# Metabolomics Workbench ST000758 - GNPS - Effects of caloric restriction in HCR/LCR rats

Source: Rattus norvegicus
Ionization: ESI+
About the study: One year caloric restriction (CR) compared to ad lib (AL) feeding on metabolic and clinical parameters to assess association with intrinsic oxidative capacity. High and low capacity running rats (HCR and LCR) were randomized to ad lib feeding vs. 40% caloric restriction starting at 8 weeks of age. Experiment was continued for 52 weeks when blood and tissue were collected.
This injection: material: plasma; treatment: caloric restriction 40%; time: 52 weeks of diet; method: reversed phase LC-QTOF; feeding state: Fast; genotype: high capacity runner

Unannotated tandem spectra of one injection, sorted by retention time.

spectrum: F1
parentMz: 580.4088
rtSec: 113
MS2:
104.105/4 184.073/15 320.221/1
333.274/1 371.226/2 439.748/3
440.252/3 457.214/2 477.230/1
504.345/8 520.172/1 522.315/2
522.353/100

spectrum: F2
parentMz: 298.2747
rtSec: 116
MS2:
71.098/1 79.058/2 98.975/3
136.922/6 136.930/1 150.024/3
178.935/3 196.916/13 196.948/5
214.990/1 256.966/3 263.231/1
281.165/4 298.273/100

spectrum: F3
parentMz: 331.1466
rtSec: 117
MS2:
92.056/3 92.065/7 95.086/4
121.100/4 149.021/27 150.025/11
150.043/4 205.095/26 211.065/3
219.114/7 220.125/65 222.135/7
223.147/3 223.159/7 234.136/7
235.147/100 237.162/15 237.186/3
240.068/7 277.214/4 278.218/11
281.110/9 295.219/17 296.235/10
296.242/4 299.122/5 314.146/21
331.147/51

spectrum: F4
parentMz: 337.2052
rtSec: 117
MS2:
59.062/10 89.060/3 137.115/3
149.025/2 151.097/19 152.097/9
156.982/3 157.014/7 170.992/2
171.009/3 189.146/3 191.128/3
207.158/7 209.137/8 216.950/10
217.039/8 221.080/5 225.052/3
234.904/3 239.063/3 258.964/5
279.091/8 301.239/5 319.195/100
319.244/6 320.289/9 335.154/5
337.205/32

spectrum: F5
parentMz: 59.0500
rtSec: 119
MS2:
58.881/4 59.054/16 59.064/100

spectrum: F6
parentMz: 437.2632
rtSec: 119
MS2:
59.062/12 141.095/3 204.979/8
214.952/2 254.934/8 256.963/100
274.974/30 292.985/2 316.984/10
317.017/24 319.191/29 334.992/4
337.204/11 377.124/8 377.310/8
437.259/42

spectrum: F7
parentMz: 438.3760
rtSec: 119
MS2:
59.061/2 71.089/4 89.061/11
133.086/23 149.020/2 195.123/3
221.135/5 227.200/5 239.151/78
239.175/6 256.958/10 257.965/21
266.280/4 284.298/2 319.191/38
320.198/10 337.197/12 378.218/17
378.245/8 403.248/4 421.356/55
438.376/100

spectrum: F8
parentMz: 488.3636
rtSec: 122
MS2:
88.111/4 119.088/9 415.201/13
429.275/13 429.295/43 471.211/36
471.325/36 488.358/100

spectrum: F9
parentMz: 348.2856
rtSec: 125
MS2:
67.057/3 69.074/4 71.088/4
85.099/4 88.111/3 95.082/3
113.061/4 113.102/3 121.100/6
133.099/8 139.111/4 149.096/2
151.117/3 165.129/4 179.142/2
183.136/10 185.116/6 211.131/10
241.197/6 253.211/3 271.050/3
277.214/38 295.225/100 313.199/2
313.237/18 313.284/4 330.999/2
331.250/35

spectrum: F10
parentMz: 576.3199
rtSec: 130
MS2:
88.074/1 88.113/26 119.087/5
133.065/1 263.126/2 397.209/2
411.183/1 433.156/1 516.215/1
531.274/12 576.321/100

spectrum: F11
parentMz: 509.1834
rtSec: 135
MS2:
104.110/29 184.071/51 453.113/40
453.130/100 492.216/62 492.238/21

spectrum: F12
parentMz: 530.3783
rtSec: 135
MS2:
83.085/1 86.098/1 131.007/2
274.271/1 341.303/15 347.317/4
427.293/1 471.304/27 524.377/1
528.665/1 528.693/1 530.377/100

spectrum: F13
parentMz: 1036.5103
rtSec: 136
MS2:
307.116/10 489.204/7 531.271/100
531.294/34 531.334/3 548.292/51
548.311/53 809.478/8 1036.505/36

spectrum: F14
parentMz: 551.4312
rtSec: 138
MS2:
119.087/21 120.091/15 133.062/9
184.071/9 237.167/14 238.169/10
295.195/100 313.204/36 400.211/2
414.191/6 431.174/2 491.143/2
534.283/96

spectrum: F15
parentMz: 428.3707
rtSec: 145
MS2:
85.030/12 369.311/2 383.332/2
411.173/6 428.372/100

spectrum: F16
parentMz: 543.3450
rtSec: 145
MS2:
104.108/8 162.946/1 184.073/1
240.101/1 316.949/1 323.226/1
341.304/3 447.217/1 447.279/1
459.220/3 477.227/1 503.250/1
504.809/1 506.287/2 506.360/11
507.363/1 513.808/5 524.369/1
541.586/1 543.345/100

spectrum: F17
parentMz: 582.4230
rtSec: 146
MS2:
104.108/3 184.073/10 506.360/6
524.370/100 582.422/10

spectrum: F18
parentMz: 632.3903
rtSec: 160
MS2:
60.083/1 102.129/47 299.085/3
355.065/7 357.066/8 373.103/5
527.983/2 533.276/6 533.291/7
632.396/100

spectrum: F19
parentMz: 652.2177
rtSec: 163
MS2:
124.996/1 184.069/10 305.105/4
635.286/100 637.289/20 643.307/8
644.307/33

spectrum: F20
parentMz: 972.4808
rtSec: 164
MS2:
525.168/1 525.190/1 581.237/15
637.300/100 638.306/4 654.327/25
972.477/16

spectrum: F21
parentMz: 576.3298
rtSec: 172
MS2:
89.060/1 102.127/2 104.107/3
119.087/24 133.063/7 135.081/1
147.120/2 184.071/6 243.098/4
243.119/2 247.139/2 263.120/10
263.141/2 307.128/7 397.209/10
411.181/4 531.270/100 576.330/76

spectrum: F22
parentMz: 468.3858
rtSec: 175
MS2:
89.062/12 127.111/4 133.085/20
149.024/3 159.104/4 177.113/8
239.146/2 243.950/2 283.174/65
295.326/2 296.316/4 296.325/4
312.334/2 314.331/4 327.324/7
371.239/9 415.318/4 425.300/17
425.317/6 450.288/2 450.327/22
450.352/3 451.211/3 451.231/3
451.367/20 451.405/4 451.448/6
468.388/100

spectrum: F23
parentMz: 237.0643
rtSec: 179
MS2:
54.988/7 71.951/1 88.113/7
91.057/2 98.976/100 115.007/2
116.969/9 116.985/4 134.976/4
157.056/7 158.996/47 159.033/16
177.007/12 177.039/14 177.048/7
195.023/2 195.036/5 219.013/10
219.054/8

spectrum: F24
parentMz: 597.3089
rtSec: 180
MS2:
59.062/18 370.942/5 372.902/5
372.947/3 390.946/12 403.212/9
536.973/6 537.281/55 597.306/100

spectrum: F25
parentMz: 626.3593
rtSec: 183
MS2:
88.113/29 565.999/5 609.557/5
626.362/100

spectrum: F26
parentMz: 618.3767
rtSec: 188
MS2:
88.113/49 119.082/6 531.281/16
573.312/3 618.379/100

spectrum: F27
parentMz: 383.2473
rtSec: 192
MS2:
81.071/1 98.974/1 239.176/1
323.120/1 323.226/100 324.225/2
341.236/38 359.246/3 365.325/2
383.249/17

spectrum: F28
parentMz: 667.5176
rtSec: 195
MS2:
219.178/5 309.208/22 323.223/47
327.219/4 327.243/2 341.234/13
345.240/4 383.251/5 401.260/1
563.245/5 581.246/2 581.282/4
607.496/41 625.495/10 625.516/2
667.516/100

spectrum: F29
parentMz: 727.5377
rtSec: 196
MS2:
309.209/11 323.225/16 327.219/5
341.236/7 345.225/1 383.248/12
383.340/1 401.259/2 443.201/1
443.266/18 461.277/1 607.496/22
607.541/1 625.500/3 625.521/3
667.518/100 668.505/1 685.535/4
727.548/10

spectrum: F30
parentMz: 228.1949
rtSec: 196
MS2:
55.057/9 55.062/8 67.053/7
67.060/7 69.072/8 77.043/5
81.070/27 81.078/6 83.085/10
91.062/4 95.085/54 97.104/23
105.072/6 109.101/25 119.084/13
129.088/8 133.098/12 137.093/12
147.116/7 149.064/7 149.132/7
151.076/4 175.148/57 193.159/25
211.096/11 211.141/4 211.169/37
228.194/100

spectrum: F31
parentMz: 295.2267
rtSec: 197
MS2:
67.057/8 79.055/4 95.088/2
140.016/3 145.100/9 158.051/3
161.097/9 165.057/3 175.109/13
199.031/14 221.111/5 235.172/11
277.211/12 278.136/20 295.231/100

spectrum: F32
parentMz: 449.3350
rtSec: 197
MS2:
59.062/80 389.252/36 389.340/27
407.264/14 449.336/100

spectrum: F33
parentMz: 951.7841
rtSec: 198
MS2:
327.212/3 607.497/12 607.518/3
667.517/100 891.757/7 951.787/31

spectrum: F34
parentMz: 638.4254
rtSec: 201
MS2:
59.062/21 603.078/1 621.308/7
638.428/100

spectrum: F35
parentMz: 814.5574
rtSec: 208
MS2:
184.073/24 644.429/1 646.405/12
778.532/58 796.544/100 814.556/73

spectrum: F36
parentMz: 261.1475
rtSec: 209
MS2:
56.966/2 71.955/8 96.963/2
98.976/100 99.978/40 139.132/11
140.002/23 141.007/21 141.039/19
158.994/22 159.009/9 159.033/28
159.994/9 160.004/6 160.038/39
177.003/5 177.042/9 201.028/44
208.169/13 220.063/3 226.182/32

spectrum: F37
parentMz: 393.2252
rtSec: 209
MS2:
57.072/2 57.080/2 58.075/3
71.087/7 72.091/2 113.134/4
115.078/2 121.025/5 149.023/100
150.026/80 151.028/55 167.034/12
168.038/12 169.041/10 262.159/3
263.161/4 279.161/5 280.156/6
280.171/4 281.163/16

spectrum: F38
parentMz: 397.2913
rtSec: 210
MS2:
71.087/2 81.069/5 101.063/4
149.023/17 150.028/15 150.037/5
155.032/15 173.043/46 205.205/4
216.947/4 216.965/7 232.893/8
256.955/24 285.163/39 337.205/12
379.282/7 380.217/45 397.288/100

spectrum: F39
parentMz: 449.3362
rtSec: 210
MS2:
59.062/100 303.009/4 324.953/2
329.048/3 387.066/10 449.338/80

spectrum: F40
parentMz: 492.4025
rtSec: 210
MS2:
60.082/3 100.111/2 102.128/100
251.046/8 251.064/4 307.108/17
363.169/35 419.234/30 475.299/47

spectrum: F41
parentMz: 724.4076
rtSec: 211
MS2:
88.114/22 644.498/6 724.414/100

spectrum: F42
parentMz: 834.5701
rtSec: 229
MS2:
163.112/1 184.074/2 219.174/3
336.192/3 364.192/2 470.227/2
498.294/4 526.286/2 543.311/2
554.358/2 576.267/9 582.350/1
599.377/2 604.333/2 632.333/9
651.482/1 660.400/6 688.397/9
705.432/3 716.458/1 761.482/13
772.519/4 816.547/1 817.193/1
817.546/100 834.577/47

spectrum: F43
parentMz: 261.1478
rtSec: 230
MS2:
56.967/3 98.976/100 99.980/26
101.011/4 116.987/4 117.988/3
140.002/18 140.962/3 141.007/17
141.040/11 158.996/23 159.031/13
159.052/4 160.002/21 160.036/11
177.007/8 177.046/6 178.009/6
178.048/4 200.060/3 201.027/12
201.066/5 201.099/5 208.168/4
219.056/6 220.093/4 226.184/3
244.144/3

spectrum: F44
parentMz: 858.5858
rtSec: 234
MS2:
184.073/12 622.402/1 672.449/1
714.464/1 740.492/1 822.549/5
840.572/23 855.832/1 858.587/100

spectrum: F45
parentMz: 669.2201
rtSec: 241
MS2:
59.063/16 88.111/2 219.172/2
278.220/3 279.097/31 424.917/7
440.874/5 442.819/7 442.890/11
442.985/7 460.916/2 484.824/7
484.979/4 502.840/2 572.890/4
607.329/8 669.221/100

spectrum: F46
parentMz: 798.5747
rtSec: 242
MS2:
113.132/2 149.023/18 167.034/6
184.073/21 261.149/4 279.159/8
391.284/94 408.311/3 780.552/100

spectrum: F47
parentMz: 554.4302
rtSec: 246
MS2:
88.113/16 207.033/2 223.066/4
225.041/1 230.249/1 266.998/3
281.048/5 285.008/1 297.082/2
341.019/1 355.069/15 367.345/1
371.101/19 383.326/1 384.338/2
385.293/3 390.128/1 403.309/2
413.265/2 494.256/1 503.103/1
512.257/1 519.400/3 537.137/1
537.375/1 537.430/1 552.638/2
554.433/100

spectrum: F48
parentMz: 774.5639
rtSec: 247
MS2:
184.073/18 756.549/100 774.562/20

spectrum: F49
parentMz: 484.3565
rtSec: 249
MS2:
125.135/1 175.014/10 231.079/13
355.203/32 398.295/1 411.265/100
424.328/2 467.325/4 467.348/1
484.352/13

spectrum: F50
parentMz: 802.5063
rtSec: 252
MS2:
59.063/6 149.024/2 184.073/32
185.077/2 369.350/2 393.295/4
394.295/2 766.568/6 784.576/100

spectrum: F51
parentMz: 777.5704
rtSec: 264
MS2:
184.073/14 185.076/6 186.077/4
757.122/1 757.554/4 758.560/5
759.561/100 777.572/53
